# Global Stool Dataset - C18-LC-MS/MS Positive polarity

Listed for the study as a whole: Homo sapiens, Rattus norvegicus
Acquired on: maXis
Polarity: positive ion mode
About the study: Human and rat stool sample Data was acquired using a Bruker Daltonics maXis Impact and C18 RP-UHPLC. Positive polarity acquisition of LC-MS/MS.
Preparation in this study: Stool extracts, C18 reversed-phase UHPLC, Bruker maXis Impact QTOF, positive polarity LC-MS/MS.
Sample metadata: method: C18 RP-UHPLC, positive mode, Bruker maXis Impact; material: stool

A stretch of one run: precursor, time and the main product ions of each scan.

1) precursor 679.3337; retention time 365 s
Ion m/z	Abundance
192.1010	100
301.1533	38
389.1730	34
317.1840	30
343.1685	22
367.1671	18
264.0831	17
302.1575	16
500.2634	15
193.1030	14

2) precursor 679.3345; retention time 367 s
Ion m/z	Abundance
192.1012	100
301.1552	53
429.1618	32
264.0875	24
343.1662	22
389.1693	22
204.1004	22
357.1769	21
193.1041	21
291.1744	18

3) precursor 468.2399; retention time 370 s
Ion m/z	Abundance
329.2093	100
311.2008	74
427.2442	37
285.1837	26
269.1504	23
231.1370	22
257.1517	22
193.1218	19
217.1226	18
312.2034	17

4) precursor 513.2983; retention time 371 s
Ion m/z	Abundance
513.2980	100
144.1012	59
130.0848	37
135.1174	36
133.1016	31
157.0601	30
274.1072	30
183.0636	27
494.2167	26
333.2026	26

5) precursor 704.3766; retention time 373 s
Ion m/z	Abundance
343.1647	100
591.3166	88
592.3221	30
344.1674	21
467.2395	13
466.2325	11
593.3206	8
468.2424	4

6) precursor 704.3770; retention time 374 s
Ion m/z	Abundance
591.3160	100
343.1649	88
592.3187	41
344.1669	22
467.2377	19
347.2199	14
466.2304	12
593.3232	9
299.1387	8
585.2770	5

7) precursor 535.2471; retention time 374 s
Ion m/z	Abundance
325.1797	100
269.1184	74
287.1279	30
191.0487	30
326.1841	29
446.2005	26
343.1905	24
297.1819	22
327.1890	21
159.0741	21

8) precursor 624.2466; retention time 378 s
Ion m/z	Abundance
622.0287	100
540.0055	17
327.1943	15
558.0213	7
245.1549	7
477.9910	5
393.9697	5
328.1973	5
415.9706	4
301.1548	4

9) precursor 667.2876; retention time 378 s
Ion m/z	Abundance
667.2817	100
375.1046	70
446.1970	66
428.1878	59
186.0759	53
359.1690	51
327.1949	45
325.1771	45
158.0808	44
649.2714	40

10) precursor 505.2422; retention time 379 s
Ion m/z	Abundance
329.2089	100
330.2121	25
233.1158	21
505.2440	16
161.0590	13
273.1470	13
328.1954	13
287.1694	12
327.1935	12
255.1322	11

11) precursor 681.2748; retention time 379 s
Ion m/z	Abundance
329.2094	100
505.2399	62
192.1005	44
330.2123	33
506.2492	16
264.0876	14
389.1684	12
301.1532	9
166.0841	8
492.2472	8

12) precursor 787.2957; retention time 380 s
Ion m/z	Abundance
204.0508	100
655.2546	36
787.2948	18
336.0925	16
637.2421	15
359.1656	15
311.0545	14
656.2539	13
279.0833	10
205.0533	10

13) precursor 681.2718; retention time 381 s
Ion m/z	Abundance
329.2098	100
192.1007	89
505.2415	48
264.0864	38
357.2040	32
389.1720	29
218.0793	28
193.1030	28
327.1935	27
330.2162	27

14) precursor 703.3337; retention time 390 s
Ion m/z	Abundance
343.1642	100
591.3156	61
578.2494	55
703.3322	33
454.1696	33
579.2518	30
453.1646	28
455.1800	28
290.1052	21
344.1660	21

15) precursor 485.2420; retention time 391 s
Ion m/z	Abundance
485.2412	100
224.0692	22
246.1476	19
187.0990	17
411.2086	16
311.1988	12
232.1361	12
219.1286	11
439.1971	11
247.1427	10

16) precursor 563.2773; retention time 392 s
Ion m/z	Abundance
325.1774	100
446.2001	87
370.1803	76
388.1938	76
326.1836	65
428.1854	44
464.2136	34
269.1077	32
166.0859	31
356.1606	31

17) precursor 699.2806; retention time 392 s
Ion m/z	Abundance
578.2485	100
345.2060	72
453.1636	39
454.1731	33
523.2405	31
299.2010	30
455.1792	23
327.1939	20
346.2114	17
524.2497	11

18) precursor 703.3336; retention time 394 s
Ion m/z	Abundance
578.2498	100
455.1797	59
453.1649	52
454.1717	49
703.3323	47
579.2516	39
343.1629	18
580.2534	16
381.1416	15
456.1844	14

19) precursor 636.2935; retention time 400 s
Ion m/z	Abundance
245.1532	100
311.2000	74
329.2103	61
269.1526	30
312.2018	17
246.1557	16
330.2132	12
257.1522	8
287.1626	7
193.1217	7

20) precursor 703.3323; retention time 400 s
Ion m/z	Abundance
578.2489	100
454.1693	61
455.1784	53
453.1651	49
579.2507	47
703.3284	46
591.3139	25
343.1647	20
456.1835	19
381.1421	15

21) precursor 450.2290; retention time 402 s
Ion m/z	Abundance
271.1678	100
287.1994	71
311.1992	35
193.1219	30
232.1428	29
329.2114	29
191.1069	23
243.1756	22
207.1354	21
231.1359	19

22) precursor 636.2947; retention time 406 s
Ion m/z	Abundance
327.1948	100
245.1531	79
311.1996	40
329.2095	35
559.2472	26
487.2254	25
328.1978	24
246.1559	17
402.2086	15
285.1485	14

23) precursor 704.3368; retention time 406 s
Ion m/z	Abundance
343.1647	100
580.2581	63
591.3177	57
290.1026	51
292.1163	35
581.2650	32
415.1864	32
578.2487	30
704.3381	28
344.1686	21

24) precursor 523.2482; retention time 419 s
Ion m/z	Abundance
311.1994	100
345.2056	44
299.1978	36
193.1222	26
312.2033	21
329.2101	20
293.1901	18
327.1947	18
217.1189	14
173.0947	14

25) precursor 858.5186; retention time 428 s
Ion m/z	Abundance
329.2114	100
330.2140	23
448.2140	16
327.1964	9
450.2255	7
331.2190	5
449.2163	5

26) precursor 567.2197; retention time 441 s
Ion m/z	Abundance
299.1987	100
327.1951	81
328.1995	58
193.1215	53
329.2140	33
429.2049	28
326.1884	23
208.0928	21
238.0334	21
232.1356	19

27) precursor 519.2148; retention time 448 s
Ion m/z	Abundance
329.2107	100
299.2010	84
327.1934	73
345.2033	56
193.1194	44
325.1792	41
297.1805	41
285.1381	34
311.1987	32
259.1323	31

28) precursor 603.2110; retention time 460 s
Ion m/z	Abundance
168.0748	100
167.0683	98
557.2184	67
199.0421	60
511.2126	53
340.1675	48
247.0459	42
200.0461	42
311.1591	38
539.2092	34

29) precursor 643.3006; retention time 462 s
Ion m/z	Abundance
643.3030	100
329.2094	7
311.2037	7
625.2981	5
139.0789	5
493.1949	4
341.2151	4
199.0743	4
177.1031	3
355.2649	3

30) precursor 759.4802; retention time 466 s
Ion m/z	Abundance
369.2025	100
475.1709	31
370.2064	28
299.1384	22
413.2649	13
476.1753	8
300.1416	7
371.2074	4

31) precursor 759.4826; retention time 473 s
Ion m/z	Abundance
413.2653	100
369.2025	37
414.2687	29
373.1610	24
299.1371	21
475.1723	14
370.2054	10
371.2211	6
415.2709	5
300.1450	5

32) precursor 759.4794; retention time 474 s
Ion m/z	Abundance
413.2670	100
299.1378	63
411.2507	50
369.2032	46
373.1608	44
414.2684	38
475.1690	32
370.2032	24
412.2522	14
300.1453	12

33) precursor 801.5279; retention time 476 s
Ion m/z	Abundance
411.2516	100
413.2658	55
412.2544	26
414.2693	16

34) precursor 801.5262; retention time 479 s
Ion m/z	Abundance
411.2501	100
413.2649	59
412.2531	26
414.2676	14

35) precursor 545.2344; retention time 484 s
Ion m/z	Abundance
545.2270	100
369.2000	91
543.2190	86
327.1933	49
370.2082	38
299.1977	38
525.2090	32
313.2136	32
331.2259	28
371.2372	28

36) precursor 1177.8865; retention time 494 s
Ion m/z	Abundance
357.2792	100
358.2827	24
375.2887	12
339.2669	4

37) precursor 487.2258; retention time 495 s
Ion m/z	Abundance
299.2005	100
215.0475	90
487.2245	84
257.1487	57
300.2007	47
411.2020	39
193.1201	36
430.2084	30
429.2099	30
116.0161	29

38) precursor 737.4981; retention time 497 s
Ion m/z	Abundance
345.2045	100
327.1951	92
328.1978	22
346.2086	17
243.1361	13
343.1847	7
227.1051	6
285.1496	4
364.1782	4
347.2122	4

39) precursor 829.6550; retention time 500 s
Ion m/z	Abundance
401.3408	100
357.2794	65
383.3310	36
402.3434	31
358.2827	16
419.3504	10
163.1480	10
215.1784	10
384.3342	9
437.1881	8

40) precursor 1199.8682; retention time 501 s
Ion m/z	Abundance
415.2822	100
416.2845	28
433.2907	12
807.5724	11
413.2656	7
808.5770	7
417.2872	5
434.2961	5

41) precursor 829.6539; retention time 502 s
Ion m/z	Abundance
357.2772	100
383.3305	78
401.3409	77
384.3325	30
358.2820	21
365.3184	18
402.3470	16
437.1931	14
385.3098	13
175.1449	11

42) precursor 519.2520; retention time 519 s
Ion m/z	Abundance
176.0376	100
368.2220	51
396.1642	49
329.2067	29
415.1785	29
343.2118	29
130.0489	29
327.1927	28
287.1653	27
414.1739	26

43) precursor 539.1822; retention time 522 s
Ion m/z	Abundance
539.1830	100
482.1665	20
382.1841	18
367.1884	16
193.0969	15
525.2394	14
343.2236	14
120.0832	13
495.1947	13
368.1826	12

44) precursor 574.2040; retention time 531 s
Ion m/z	Abundance
556.1938	100
557.1966	39
453.1652	22
454.1703	18
558.1926	18
411.1236	9
455.1708	8
514.1453	6
559.1962	5
436.0979	4

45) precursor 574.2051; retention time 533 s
Ion m/z	Abundance
556.1934	100
557.1951	39
453.1665	23
454.1727	19
558.1941	13
412.1246	6
514.1467	6
574.2034	6
411.1204	6
379.2232	5

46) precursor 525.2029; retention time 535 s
Ion m/z	Abundance
525.2036	100
468.1859	19
481.2128	17
424.1878	13
485.2190	9
507.1873	9
199.1363	9
425.1866	8
353.2072	8
482.2037	8

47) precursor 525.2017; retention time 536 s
Ion m/z	Abundance
525.2014	100
468.1775	28
481.2155	28
424.1956	16
470.1828	16
382.1803	15
383.1843	13
193.0875	12
269.1190	12
193.1141	11

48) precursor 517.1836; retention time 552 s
Ion m/z	Abundance
499.1704	100
412.1392	95
517.1824	80
500.1791	43
501.1810	43
413.1380	39
379.0768	33
370.1841	32
471.1927	31
370.0907	29

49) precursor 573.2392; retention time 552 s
Ion m/z	Abundance
167.0681	100
168.0747	55
304.1113	42
360.1767	41
286.1524	37
303.1035	34
527.2355	33
328.2048	32
123.0795	32
317.1212	31

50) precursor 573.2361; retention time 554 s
Ion m/z	Abundance
168.0759	100
167.0689	71
199.0421	48
124.0897	46
328.1955	38
304.1131	36
200.0477	34
261.0594	30
211.0854	29
154.0632	29

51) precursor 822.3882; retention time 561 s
Ion m/z	Abundance
428.2075	100
392.1835	83
444.1807	82
373.0964	81
427.1996	72
410.1958	65
384.2178	65
310.1541	64
445.2058	64
325.1782	58

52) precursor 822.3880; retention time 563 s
Ion m/z	Abundance
428.2060	100
427.1964	79
444.1848	73
373.0965	70
327.1940	69
389.0912	50
411.2032	50
366.2105	42
283.1297	42
412.2104	41

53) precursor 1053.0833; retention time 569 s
Ion m/z	Abundance
367.1880	100
345.2061	29
364.1791	21
368.1909	18
364.6800	8
745.3611	8
346.2087	7
727.3527	5
327.1947	5
385.1989	5

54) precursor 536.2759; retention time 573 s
Ion m/z	Abundance
364.1793	100
299.1994	64
327.1960	51
345.2056	46
401.1622	37
193.1237	34
419.1763	29
364.6779	28
421.1965	27
363.1773	25

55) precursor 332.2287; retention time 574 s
Ion m/z	Abundance
193.1217	100
217.1214	39
301.2159	23
245.1511	21
207.1372	20
257.1526	18
313.2155	17
231.1373	17
194.1254	14
163.0749	13

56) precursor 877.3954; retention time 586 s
Ion m/z	Abundance
501.2109	100
398.1936	85
366.2058	60
373.1800	52
483.1978	48
394.2119	48
380.1891	44
426.1856	42
384.2125	37
341.1724	36

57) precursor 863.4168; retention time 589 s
Ion m/z	Abundance
366.2065	100
430.1147	68
384.2150	65
501.2074	59
483.1888	50
455.2190	42
359.1662	39
486.2409	39
327.1926	38
394.2022	37

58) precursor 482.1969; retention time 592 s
Ion m/z	Abundance
482.1965	100
310.3094	16
311.3130	11
275.1546	10
239.1297	9
380.1722	8
293.1604	7
450.1664	7
279.1493	7
367.3321	7

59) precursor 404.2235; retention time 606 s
Ion m/z	Abundance
280.1003	100
264.1054	25
384.1982	18
402.2104	14
281.1013	13
224.0405	11
342.1540	8
343.1512	8
344.1477	8
251.0990	7

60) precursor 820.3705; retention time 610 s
Ion m/z	Abundance
476.1735	100
327.1944	98
412.2098	76
386.2329	40
405.0868	38
444.1955	34
394.1987	33
443.1981	33
368.2197	29
373.0981	28

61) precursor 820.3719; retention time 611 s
Ion m/z	Abundance
327.1932	100
476.1702	64
443.1893	59
444.1911	52
373.0998	45
405.0877	42
429.2069	37
368.2185	37
387.0797	35
411.2021	35

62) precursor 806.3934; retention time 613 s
Ion m/z	Abundance
285.1508	100
411.2006	96
373.0981	95
412.2101	80
429.2137	79
462.1966	61
430.2162	55
386.2330	54
444.1838	51
359.1680	46

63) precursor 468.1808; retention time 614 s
Ion m/z	Abundance
468.1815	100
339.2190	10
447.2121	10
321.2076	10
465.2989	9
165.0544	9
373.4413	9
446.2167	9
452.1314	8
95.0825	8

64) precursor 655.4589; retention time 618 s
Ion m/z	Abundance
355.1924	100
337.1819	72
356.1955	22
338.1861	19
323.2550	13
655.4595	8
335.1681	8
353.1956	7
373.2017	7
336.1869	6

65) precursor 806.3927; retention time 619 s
Ion m/z	Abundance
327.1954	100
444.1836	86
373.0989	82
430.2202	64
412.2104	63
429.2139	55
462.1930	52
411.2034	48
394.1996	46
386.2322	45

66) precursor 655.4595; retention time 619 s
Ion m/z	Abundance
355.1920	100
337.1813	80
323.2549	76
356.1953	30
338.1846	19
324.2586	16
353.1970	13
335.1691	10
373.1986	8
357.1928	7

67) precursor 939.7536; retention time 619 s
Ion m/z	Abundance
639.4865	100
357.2299	41
640.4880	33
339.2198	20
375.2420	16
358.2337	10
641.4916	9

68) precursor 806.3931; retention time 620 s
Ion m/z	Abundance
373.0972	100
327.1938	96
444.1813	83
412.2111	67
411.2052	66
429.2136	66
430.2211	56
368.2211	48
386.2313	45
359.1662	45

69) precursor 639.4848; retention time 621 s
Ion m/z	Abundance
357.2292	100
339.2192	81
375.2412	32
358.2330	25
340.2195	24
639.4891	18
321.2114	17
165.0903	12
376.2527	10
343.2193	7

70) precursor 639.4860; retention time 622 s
Ion m/z	Abundance
357.2301	100
339.2204	90
375.2412	36
639.4839	34
321.2089	31
358.2350	21
340.2238	20
165.0908	18
337.1872	10
376.2426	9

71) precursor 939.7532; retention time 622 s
Ion m/z	Abundance
639.4868	100
640.4882	40
357.2301	38
339.2197	18
358.2320	14
375.2405	12
641.4872	11
340.2231	8
376.2458	4

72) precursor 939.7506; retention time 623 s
Ion m/z	Abundance
639.4880	100
357.2303	35
640.4904	34
339.2193	24
375.2404	23
358.2325	11
641.4924	11
376.2394	5
340.2262	4

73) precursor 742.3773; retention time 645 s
Ion m/z	Abundance
742.3751	100
724.3599	33
725.3727	18
398.1794	10
370.1761	10
388.1498	10
423.2646	9
525.2437	9
700.3334	9
324.1432	9

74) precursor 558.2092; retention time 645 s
Ion m/z	Abundance
558.2089	100
436.0956	19
333.0661	18
455.1915	16
490.1452	15
456.1844	14
555.3893	14
339.2530	13
373.1038	12
361.9615	12

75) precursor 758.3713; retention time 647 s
Ion m/z	Abundance
758.3670	100
756.4509	40
755.4549	39
741.3647	34
338.1814	18
740.3654	17
724.3517	14
240.1118	14
471.0242	13
722.3549	13

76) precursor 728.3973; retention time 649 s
Ion m/z	Abundance
728.3979	100
711.3944	16
659.3297	15
710.3889	14
358.1748	11
238.1077	10
578.2818	9
612.3024	9
291.1927	9
279.1661	9

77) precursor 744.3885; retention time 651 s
Ion m/z	Abundance
742.3736	100
744.3920	43
390.1666	26
622.2814	25
414.1678	23
380.1702	21
586.2557	21
327.2001	19
204.1634	18
301.1461	18

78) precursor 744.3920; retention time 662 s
Ion m/z	Abundance
744.3896	100
602.2570	29
416.1882	21
620.2703	20
726.3718	19
742.3779	18
728.3885	16
727.3915	14
708.3648	13
412.1999	12

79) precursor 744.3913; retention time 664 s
Ion m/z	Abundance
744.3860	100
726.3827	35
620.2705	29
312.1996	18
415.1795	17
605.2669	17
708.3719	16
604.2577	16
602.2539	15
398.1717	15

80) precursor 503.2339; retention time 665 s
Ion m/z	Abundance
485.2239	100
503.2366	62
365.1297	39
486.2200	38
487.2418	37
501.3363	24
442.1617	23
473.2258	21
274.0922	18
156.9787	16

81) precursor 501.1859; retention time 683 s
Ion m/z	Abundance
501.1862	100
414.1548	57
335.0894	54
379.0748	36
346.0956	35
187.1431	27
421.1246	25
358.0929	25
334.0906	24
415.1607	23

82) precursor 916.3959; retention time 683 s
Ion m/z	Abundance
740.3586	100
916.3931	55
741.3626	38
742.3731	12
744.3729	9
722.3483	8
348.2266	7
357.2346	7
349.0654	7
327.9550	7

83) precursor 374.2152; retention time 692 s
Ion m/z	Abundance
250.0893	100
180.0095	24
251.0920	20
194.0260	19
374.2177	14
264.1101	8
311.1827	7
329.2108	7
249.9493	7
252.0845	7

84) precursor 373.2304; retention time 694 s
Ion m/z	Abundance
250.0891	100
180.0099	21
293.1768	11
251.0931	10
241.1226	10
318.1515	10
127.8491	9
135.0800	8
146.0771	8
193.0131	8

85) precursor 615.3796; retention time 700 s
Ion m/z	Abundance
491.2562	100
275.1372	44
492.2867	31
615.3812	29
151.0708	27
289.1603	24
493.2534	24
299.1436	23
301.1437	22
491.3245	19

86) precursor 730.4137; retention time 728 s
Ion m/z	Abundance
382.1835	100
588.2769	71
730.4143	48
606.2921	41
589.2795	40
383.1865	36
607.2897	34
400.1945	29
712.4083	23
384.1853	16

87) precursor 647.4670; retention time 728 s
Ion m/z	Abundance
647.4698	100
132.9700	13
139.0244	12
587.6376	12
645.4830	11
335.1247	11
375.3107	11
170.1185	11
473.2610	10
203.1959	10

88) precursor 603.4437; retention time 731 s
Ion m/z	Abundance
603.4460	100
327.2292	16
264.2658	12
78.9374	11
165.1236	9
237.0967	8
307.1582	8
486.1917	8
297.1455	8
56.9708	8

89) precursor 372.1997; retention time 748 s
Ion m/z	Abundance
233.1159	100
372.1979	50
250.0887	49
251.0902	12
330.1464	11
276.1061	11
290.1166	11
357.2422	10
288.1163	9
329.1452	9

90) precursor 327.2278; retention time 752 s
Ion m/z	Abundance
327.2311	100
325.2012	18
284.2940	15
95.0864	13
135.0802	13
285.0753	13
285.2925	13
180.1851	12
234.8612	12
135.1148	12

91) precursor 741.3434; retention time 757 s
Ion m/z	Abundance
381.2973	100
741.3427	87
383.2223	34
382.2999	26
366.1788	9
358.1841	6
367.1863	6
724.3680	6
383.3032	6
382.1865	6

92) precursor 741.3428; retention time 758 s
Ion m/z	Abundance
741.3429	100
381.2965	74
382.2994	25
383.2218	15
366.1798	12
399.1562	7
358.1841	7
365.1718	6
376.1896	5
723.3382	5

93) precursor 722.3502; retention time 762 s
Ion m/z	Abundance
722.3495	100
704.3419	20
204.0876	12
719.4846	10
264.2706	7
326.1919	7
138.0534	7
168.0955	7
278.9915	6
518.4824	6

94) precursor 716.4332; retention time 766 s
Ion m/z	Abundance
358.1814	100
376.1931	90
359.1885	39
377.1945	24
302.1217	20
716.4279	16
327.2068	15
262.0945	13
592.3066	13
290.1168	12

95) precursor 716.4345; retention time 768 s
Ion m/z	Abundance
376.1928	100
358.1842	61
359.1834	27
716.4274	21
714.4084	17
378.1976	17
321.2512	15
329.2091	14
323.1445	13
351.2494	13

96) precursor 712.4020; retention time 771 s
Ion m/z	Abundance
712.4023	100
694.3934	13
643.3341	10
710.3884	7
669.3472	7
709.4131	6
356.1634	6
399.1636	5
117.0993	5
709.4924	5

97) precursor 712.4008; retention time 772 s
Ion m/z	Abundance
712.4047	100
368.1936	14
669.3492	14
694.3961	13
385.2412	12
180.1077	11
398.1735	11
341.3008	11
560.2670	9
590.3053	9

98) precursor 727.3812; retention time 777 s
Ion m/z	Abundance
381.1662	100
382.1702	23
727.3858	8
383.1762	6
392.1841	5
335.1593	5
137.1116	5
708.3663	5
234.0547	5
591.0928	4

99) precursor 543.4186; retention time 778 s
Ion m/z	Abundance
543.4161	100
342.1992	14
199.0268	12
282.2866	12
363.3127	12
177.0530	12
395.1636	11
236.8822	11
184.8928	11
233.0492	11

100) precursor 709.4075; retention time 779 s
Ion m/z	Abundance
363.1913	100
369.2023	53
364.1955	25
709.4054	21
359.1826	12
370.2062	12
381.2026	11
364.2583	8
399.1588	7
365.1986	7

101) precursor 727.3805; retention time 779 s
Ion m/z	Abundance
381.1662	100
708.3760	23
382.1697	19
383.1788	13
311.3001	9
687.1158	9
709.3719	9
381.0279	8
588.2880	8
220.0981	7

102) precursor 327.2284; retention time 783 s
Ion m/z	Abundance
327.2277	100
202.8666	22
285.2836	14
256.2553	14
233.9059	13
253.1212	13
91.0539	11
143.0873	10
72.9433	10
124.0875	10

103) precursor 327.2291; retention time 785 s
Ion m/z	Abundance
327.2285	100
233.8979	31
325.2125	25
175.0775	17
148.0878	16
235.8969	16
115.9683	15
124.0857	14
170.1055	13
215.0666	12

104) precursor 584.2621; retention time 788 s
Ion m/z	Abundance
299.1390	100
286.1306	16
300.1421	15
301.1523	8
288.1455	4

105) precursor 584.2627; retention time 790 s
Ion m/z	Abundance
299.1392	100
286.1304	17
300.1419	15
301.1521	7
297.1223	6

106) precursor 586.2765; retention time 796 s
Ion m/z	Abundance
301.1541	100
299.1388	89
288.1461	26
286.1295	16
300.1423	16
302.1566	14
289.1497	4

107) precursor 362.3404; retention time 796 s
Ion m/z	Abundance
362.3405	100
137.1302	13
95.0859	13
292.2655	10
125.0908	10
128.1065	10
289.2580	9
254.0993	8
208.1360	7
149.1335	7

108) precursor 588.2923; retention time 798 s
Ion m/z	Abundance
301.1540	100
299.1388	46
288.1456	21
302.1567	19
300.1414	15
286.1285	7
289.1487	5

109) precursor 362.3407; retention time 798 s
Ion m/z	Abundance
362.3374	100
222.1840	18
147.0881	18
149.0254	18
109.1004	17
131.0858	16
263.2100	15
163.1535	15
204.1832	14
168.8919	14

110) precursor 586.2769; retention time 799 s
Ion m/z	Abundance
299.1388	100
301.1537	67
300.1410	19
288.1455	17
286.1296	17
302.1565	11
289.1503	5

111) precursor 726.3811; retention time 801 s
Ion m/z	Abundance
726.3817	100
708.3721	23
381.1680	20
709.3764	10
683.3275	6
690.3622	6
416.1843	6
710.3798	4
588.2791	4
665.3170	3

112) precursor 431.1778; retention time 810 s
Ion m/z	Abundance
431.1776	100
164.0806	23
191.1059	19
416.1533	16
415.1609	11
237.1210	11
329.2882	11
161.0392	10
187.1425	10
135.9294	10

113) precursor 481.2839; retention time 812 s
Ion m/z	Abundance
481.2826	100
155.0124	17
159.1203	15
439.1449	11
389.2704	11
214.0621	10
304.1935	10
264.2735	10
350.1790	10
201.1596	9

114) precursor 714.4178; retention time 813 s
Ion m/z	Abundance
572.2821	100
714.4185	88
590.2950	83
382.1851	52
573.2828	48
358.1801	47
591.2920	38
376.1992	32
383.1965	31
264.2646	21

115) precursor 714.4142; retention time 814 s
Ion m/z	Abundance
358.1822	100
376.1935	65
262.2505	37
714.4146	33
590.2911	27
302.1198	23
572.2816	22
591.2986	21
382.1861	20
712.4249	20

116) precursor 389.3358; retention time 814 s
Ion m/z	Abundance
149.0228	100
389.3351	24
167.0337	18
150.0278	18
275.1154	10
145.0771	10
342.3081	10
347.2921	10
387.2805	9
281.1820	9

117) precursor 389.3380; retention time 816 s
Ion m/z	Abundance
149.0226	100
389.3391	19
121.0284	18
139.0033	13
229.1601	13
328.1312	12
206.1077	11
331.2025	11
297.3369	10
208.0843	10

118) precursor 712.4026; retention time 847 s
Ion m/z	Abundance
712.4047	100
588.2756	28
694.3919	26
590.2973	14
589.2709	14
708.9993	13
570.2692	12
673.6765	12
669.3534	11
450.1598	10
